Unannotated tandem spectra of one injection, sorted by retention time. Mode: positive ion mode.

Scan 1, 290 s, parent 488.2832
227.1314|100
486.3024|74
456.3076|57
181.0845|48
470.3166|48
450.2510|47
141.0875|45
159.0646|45
93.0671|43
136.0865|43
485.4349|43
97.1029|41
235.1313|40
453.2479|40
95.0472|40
214.1287|38
303.0738|38
488.2802|38

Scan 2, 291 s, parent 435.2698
435.2655|100
227.1307|75
433.2637|73
229.1424|68
399.2422|54
260.1566|47
403.3032|45
338.2348|40
401.2498|40
187.1373|40
153.9910|39
336.6828|38
209.0797|37
121.1038|36
97.1048|34
109.1002|33
189.1150|32
187.1020|31

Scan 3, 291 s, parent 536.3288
217.1413|100
518.3248|95
419.2422|82
533.3116|71
522.3499|67
534.3176|62
378.2036|61
184.0721|58
403.2313|57
420.2434|57
121.0644|56
148.0881|56
263.1826|55
491.3174|55
162.1002|54
187.1128|53
533.2635|53
287.1609|53

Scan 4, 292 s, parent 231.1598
170.0933|100
143.9975|94
82.9429|93
159.0773|85
212.1727|84
140.1094|81
185.1521|78
167.1042|69
195.1348|67
229.0683|67
103.0022|63
204.1508|33

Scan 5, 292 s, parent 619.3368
227.1264|100
617.2814|56
617.3629|48
551.3115|47
616.3332|47
615.2136|46
337.2377|43
125.0982|43
184.1445|40
368.1808|39
295.2210|38
147.1202|37
177.1312|37
585.3205|37
253.1494|36
417.2513|36
566.3304|36
338.1108|36

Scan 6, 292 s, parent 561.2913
397.2258|100
373.1821|86
81.0742|77
227.1264|77
543.2751|76
561.2947|70
371.1583|67
352.2186|65
525.2800|63
558.3165|63
362.7577|62
545.3283|62
127.0782|60
211.1720|60
278.2204|60
355.1609|60
93.0711|59
269.1634|59

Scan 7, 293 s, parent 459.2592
441.2472|100
179.1079|89
245.1386|79
253.1408|69
370.1824|54
195.0960|53
259.1747|53
272.1592|53
169.0811|51
442.2457|51
123.0433|50
177.0877|50
217.1386|50
165.1237|50
149.0968|49
397.1670|48
444.2647|48
423.2673|47

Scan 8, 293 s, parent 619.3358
227.1276|100
583.3252|69
603.3391|67
601.3195|56
249.1421|52
163.1112|44
209.1537|41
277.1231|41
153.0892|40
309.1783|40
169.1199|40
391.2348|39
617.3426|39
583.2952|37
269.1504|37
298.8185|35
97.1010|34
245.1379|33

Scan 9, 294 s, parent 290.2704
290.2717|100
240.1697|54
253.2202|49
177.1313|47
85.1023|45
143.1424|43
151.1550|42
243.2573|41
97.9924|41
217.2001|35
191.1785|33
211.0681|33
202.1674|31
235.2077|31
97.1030|30
179.1398|28
273.1768|25
168.1080|24

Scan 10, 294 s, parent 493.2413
493.2406|100
491.2673|9
473.2530|8
227.1287|7
201.1481|6
185.1325|6
154.0897|6
175.1103|6
455.2128|6
368.1197|6
473.3352|6
342.1730|6
213.1558|5
356.4207|5
113.0600|5
397.0004|5
121.0338|5
243.1796|5

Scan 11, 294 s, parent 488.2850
453.2512|100
227.1298|71
293.2065|41
245.1381|41
121.0994|35
163.1115|35
454.2485|30
471.3521|30
110.1055|26
201.1058|24
289.1621|24
193.0797|23
285.1675|23
205.1261|22
455.2585|22
138.1377|21
245.1086|20
237.1139|20

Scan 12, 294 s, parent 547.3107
213.1101|100
171.0991|77
530.3156|75
493.2804|73
373.2130|67
387.2331|66
355.2095|64
359.2097|64
545.2807|63
373.2545|58
215.1452|53
199.0947|52
357.2269|51
129.0940|49
374.2271|48
527.3246|46
192.1223|45
125.0626|44

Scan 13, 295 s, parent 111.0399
98.5126|100
108.5341|49
79.0164|43
99.0104|43
99.5312|37
100.2725|17
98.6823|10

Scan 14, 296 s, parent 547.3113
411.2679|100
189.1133|68
545.3376|66
171.1045|65
343.1557|64
387.2314|63
183.1370|59
245.1362|56
113.0601|53
229.9236|53
227.1618|50
346.3633|50
330.2143|50
487.3031|49
189.0596|47
305.0847|47
344.1286|47
529.2485|47

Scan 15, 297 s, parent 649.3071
649.3053|100
155.0713|78
227.1274|78
217.1072|72
647.3545|61
173.0871|53
605.2941|48
583.3123|41
269.1896|40
377.2165|40
296.0792|35
469.2659|34
109.0630|34
333.1748|34
99.0461|33
179.1053|33
249.1496|32
646.4406|32

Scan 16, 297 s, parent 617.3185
415.2316|100
411.2083|81
245.1349|72
416.2357|71
599.2862|54
119.0844|50
344.1177|49
139.1112|46
410.8925|46
293.2162|45
373.2757|45
289.1941|45
109.0671|43
115.0366|43
135.0844|43
293.1447|43
468.2889|43
431.2177|42

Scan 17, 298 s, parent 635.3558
635.3581|100
633.3597|85
227.1274|78
633.4094|72
601.3269|69
326.1773|58
121.1018|57
617.3590|56
140.0648|53
492.4954|51
500.2906|50
225.0753|49
329.2102|49
426.7133|49
453.2516|49
349.2702|47
388.2209|47
307.1578|46

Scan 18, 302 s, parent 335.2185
149.0554|100
181.0766|100
167.0785|96
335.2169|96
135.0450|94
150.0668|90
251.0356|86
179.1066|80
111.0860|79
225.1526|77
298.2172|77
263.8830|76
97.0657|75
110.1034|75
189.1169|75
107.0830|72
173.1271|72
281.2492|70

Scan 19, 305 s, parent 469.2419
469.2418|100
467.2654|30
147.1129|29
394.2485|28
132.0768|28
127.1141|28
375.1752|27
151.1134|26
118.0864|26
179.1078|26
149.0919|25
171.1424|25
418.7592|25
368.8907|24
269.1764|24
336.2090|24
291.2005|23
171.1086|23

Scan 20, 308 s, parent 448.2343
133.0657|100
386.2219|73
223.1825|70
316.3079|69
429.2553|68
98.0712|68
123.0853|68
405.2263|67
97.1030|65
446.2640|65
340.7847|61
357.2810|61
297.1333|60
135.1191|59
419.2966|57
203.1353|55
199.0645|52
332.0050|52

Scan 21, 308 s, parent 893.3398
177.0546|100
327.1690|35
355.1203|31
243.0837|26
293.1549|26
201.2188|25
670.3654|25
891.4484|23
155.1107|22
265.0827|22
163.1626|22
414.1469|22
205.0551|21
357.1082|21
365.2194|21
471.3007|21
547.3514|21
227.1289|21

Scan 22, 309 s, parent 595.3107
595.3076|100
409.2144|20
184.0744|16
593.3298|12
561.3693|10
175.0841|9
287.0702|9
211.1402|9
149.0701|8
368.6846|8
309.1433|8
123.0830|8
301.1529|7
471.1926|7
371.2426|7
175.1130|7
558.3260|7
576.3137|7

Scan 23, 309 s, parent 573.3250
123.0852|100
369.2290|81
189.1112|80
385.2224|79
228.1306|77
555.3140|73
553.7648|68
227.1257|68
188.1096|65
413.2167|65
149.0968|62
109.0671|62
213.1140|61
183.1020|60
249.1118|58
523.2698|58
289.1772|57
275.1485|56

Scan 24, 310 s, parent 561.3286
541.3206|100
195.1376|98
561.3323|97
357.2000|93
125.0938|76
559.3219|74
527.3143|72
215.1250|71
213.1051|68
507.2867|65
239.1418|63
259.1638|61
525.8149|61
91.0549|58
544.3349|55
171.0968|54
345.1693|52
141.0948|51

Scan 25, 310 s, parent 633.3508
227.1233|100
171.1034|44
615.3319|42
427.2383|41
228.1318|40
569.3312|40
577.3401|40
631.3814|39
599.3339|37
95.0511|37
169.1147|36
209.1403|36
178.0585|33
245.1460|33
107.0543|33
374.2006|32
475.2664|32
461.2216|31

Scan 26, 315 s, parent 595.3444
595.3444|100
132.0905|37
259.2085|37
394.2642|37
187.2244|36
562.3303|35
434.2237|35
293.2262|34
81.0689|33
211.1344|33
265.1569|33
407.2547|32
485.2293|31
409.2497|31
371.2693|30
383.2036|30
96.0616|30
165.0853|30

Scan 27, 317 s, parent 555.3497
555.3499|100
351.2492|44
553.3312|44
267.1613|42
293.1786|33
536.3746|31
111.0860|31
165.0956|30
539.3576|30
223.0992|29
227.1252|28
194.1225|27
509.2720|27
535.3116|27
191.1070|27
149.0968|26
157.0802|26
211.1320|26

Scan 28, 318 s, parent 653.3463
653.3546|100
651.3688|48
619.3127|42
79.0606|33
193.0852|30
315.1773|28
309.1817|28
125.0982|26
131.0848|26
210.0929|26
211.1113|25
477.3487|25
379.2380|24
613.3398|24
184.0770|24
565.4176|24
387.2381|23
156.1150|23

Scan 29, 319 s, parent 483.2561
483.2563|100
93.0710|16
238.1159|16
481.3528|15
161.0717|14
265.9441|14
263.1614|14
481.2823|14
201.1337|13
140.0646|13
97.0657|13
295.2004|13
351.2751|13
309.1082|12
109.1020|12
301.2217|12
171.1163|12
215.0957|12

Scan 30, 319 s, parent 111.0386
99.0084|100
105.0132|95
93.0422|67
99.9781|38
88.8995|28
101.0863|26

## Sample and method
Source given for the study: Homo sapiens
Mass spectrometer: maXis
Preparation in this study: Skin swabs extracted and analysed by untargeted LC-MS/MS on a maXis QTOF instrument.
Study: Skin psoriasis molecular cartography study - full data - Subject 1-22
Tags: Skin, Psoriasis
